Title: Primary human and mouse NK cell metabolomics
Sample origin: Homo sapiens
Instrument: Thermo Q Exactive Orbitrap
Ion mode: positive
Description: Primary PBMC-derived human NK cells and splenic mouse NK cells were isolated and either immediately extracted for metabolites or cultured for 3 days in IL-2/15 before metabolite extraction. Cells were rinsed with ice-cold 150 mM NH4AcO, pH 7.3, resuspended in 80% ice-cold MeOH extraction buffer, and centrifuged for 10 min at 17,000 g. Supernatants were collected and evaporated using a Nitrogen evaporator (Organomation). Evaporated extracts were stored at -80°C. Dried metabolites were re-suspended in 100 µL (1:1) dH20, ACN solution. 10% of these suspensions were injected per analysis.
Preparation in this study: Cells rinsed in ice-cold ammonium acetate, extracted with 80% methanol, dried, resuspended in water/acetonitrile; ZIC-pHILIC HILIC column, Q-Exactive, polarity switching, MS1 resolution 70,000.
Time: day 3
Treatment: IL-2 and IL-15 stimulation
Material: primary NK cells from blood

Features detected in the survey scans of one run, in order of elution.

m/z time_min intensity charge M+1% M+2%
202.068 6.74 1.0e7 - - -
364.120 6.74 5.7e5 1 15 -
143.031 6.74 4.5e5 1 5 -
246.058 6.74 3.5e5 1 10 -
120.066 6.80 1.5e7 1 4 1
102.055 6.80 5.3e6 1 4 -
106.086 6.80 6.7e5 1 5 -
390.117 6.80 5.0e5 1 11 -
84.045 6.80 2.4e5 - - -
368.135 6.80 1.4e5 - - -
389.120 6.80 1.2e5 - - -
234.097 6.85 7.1e6 1 10 1
252.107 6.85 2.2e6 1 9 -
234.077 6.85 2.0e6 1 8 5
391.101 6.85 1.6e6 - - -
216.086 6.85 5.9e5 1 10 -
274.089 6.85 5.1e5 - - -
390.104 6.85 4.0e5 - - -
318.129 6.85 3.0e5 1 13 -
188.091 6.85 1.5e5 - - -
124.087 6.85 1.1e5 - - -
104.107 6.90 3.5e5 - - -
386.145 6.90 1.2e5 1 18 -
156.077 6.95 5.5e7 1 7 -
110.071 6.95 1.7e7 1 5 -
90.055 6.95 2.0e6 - - -
178.058 6.95 5.9e5 - - -
157.074 6.95 5.7e5 1 7 -
95.061 6.95 2.2e5 - - -
548.198 6.95 2.2e5 1 22 -
111.055 6.95 1.2e5 - - -
156.070 7.01 3.5e5 - - -
392.104 7.01 2.2e5 1 19 -
112.087 7.01 1.8e5 - - -
110.068 7.01 1.4e5 - - -
111.068 7.01 1.4e5 - - -
203.052 7.06 1.1e7 1 7 1
280.091 7.06 1.7e6 1 8 -
258.098 7.06 3.0e5 - - -
244.079 7.06 2.3e5 1 13 -
